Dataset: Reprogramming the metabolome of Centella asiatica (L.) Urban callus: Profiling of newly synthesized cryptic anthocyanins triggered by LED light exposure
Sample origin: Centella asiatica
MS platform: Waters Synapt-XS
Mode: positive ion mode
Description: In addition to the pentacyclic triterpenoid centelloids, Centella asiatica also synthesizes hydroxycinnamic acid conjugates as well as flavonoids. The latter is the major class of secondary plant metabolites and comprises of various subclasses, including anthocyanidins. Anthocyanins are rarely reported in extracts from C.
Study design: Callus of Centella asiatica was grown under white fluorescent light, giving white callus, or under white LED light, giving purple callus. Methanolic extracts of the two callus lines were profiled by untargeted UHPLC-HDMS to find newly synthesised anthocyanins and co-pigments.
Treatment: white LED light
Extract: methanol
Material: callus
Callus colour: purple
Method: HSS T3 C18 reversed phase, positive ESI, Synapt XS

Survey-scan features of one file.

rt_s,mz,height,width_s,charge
598,194.137,2.0e2,4,-
599,247.190,4.6e2,9,-
599,293.236,2.7e2,3,-
599,437.268,2.7e2,2,-
599,442.219,2.2e2,3,-
599,311.121,2.9e2,2,-
599,291.093,2.0e2,1,-
599,171.165,2.8e2,13,-
600,490.202,5.0e2,2,-
600,200.007,2.7e2,13,-
600,459.223,2.3e2,3,-
600,274.195,2.2e2,5,-
601,251.208,5.7e2,3,-
601,273.192,7.1e2,4,-
602,597.365,2.0e2,2,-
602,391.227,2.8e2,2,-
602,384.176,2.5e2,2,-
602,446.209,2.4e2,2,-
602,501.248,2.0e2,3,-
602,345.184,2.4e2,3,-
603,403.195,5.2e2,2,-
603,374.206,4.2e2,2,1
603,398.234,3.9e2,2,1
603,342.138,2.5e2,3,-
603,426.277,2.6e2,2,-
603,231.069,2.3e2,3,-
603,452.290,4.4e2,3,-
603,431.224,3.9e2,2,-
603,342.144,3.4e2,3,-
603,326.143,2.6e2,1,-
603,224.150,3.5e2,11,-
604,550.213,3.4e2,3,1
604,431.232,3.2e2,3,-
604,194.135,2.4e2,5,-
604,387.137,3.0e2,1,-
604,293.239,2.2e2,2,-
604,200.003,2.2e2,5,-
605,313.132,2.9e2,3,-
605,557.334,2.8e2,1,-
606,295.125,5.8e2,3,-
606,457.198,2.8e2,2,-
606,434.236,2.5e2,1,-
606,559.326,2.4e2,3,-
606,365.216,5.2e2,2,-
606,436.256,3.8e2,2,-
606,441.213,3.4e2,4,-
606,429.213,4.6e2,3,1
606,354.316,3.4e2,17,-
606,457.207,2.6e2,2,1
606,366.215,2.3e2,2,-
606,200.011,2.0e2,2,-
606,229.161,2.0e2,7,-
607,187.148,2.2e2,3,-
607,626.294,2.1e2,3,-
607,280.119,2.6e2,4,-
608,224.148,2.7e2,2,-
608,340.179,3.0e2,2,-
608,465.311,2.0e2,5,-
608,436.262,3.5e2,2,-
609,438.277,3.8e2,2,-
609,496.279,2.8e2,1,-
609,441.207,2.4e2,2,-
609,200.006,2.3e2,3,-
609,443.230,6.0e2,3,-
609,438.270,3.6e2,3,-
609,501.241,3.6e2,2,1
609,354.316,3.4e2,17,-
609,439.277,2.1e2,2,-
609,436.255,3.1e2,2,-
609,473.248,2.2e2,2,-
610,447.261,3.3e2,3,1
610,442.298,2.0e2,2,1
610,280.127,2.7e2,2,-
610,354.320,2.4e2,2,-
611,395.128,3.8e2,2,-
611,389.216,3.5e2,2,1
611,371.206,3.1e2,2,-
611,442.308,2.3e2,3,-
611,280.121,2.3e2,3,-
611,371.202,2.2e2,2,-
611,194.139,2.0e2,3,-
611,473.242,2.0e2,6,-
612,187.145,2.4e2,3,-
612,285.231,4.6e2,3,-
612,303.246,2.8e2,2,-
613,354.317,3.0e2,5,-
613,303.240,2.8e2,3,-
613,267.216,2.5e2,3,-
613,280.124,2.3e2,5,-
613,457.208,2.1e2,2,-
613,439.331,2.3e2,2,-
613,608.255,2.0e2,2,-
613,343.151,5.1e2,3,-
613,224.149,3.6e2,11,-
613,267.221,2.4e2,5,-
614,487.208,3.1e2,3,-
614,534.252,2.0e2,3,-
614,487.199,2.1e2,1,-
614,187.143,2.1e2,6,-
614,417.212,2.1e2,2,-
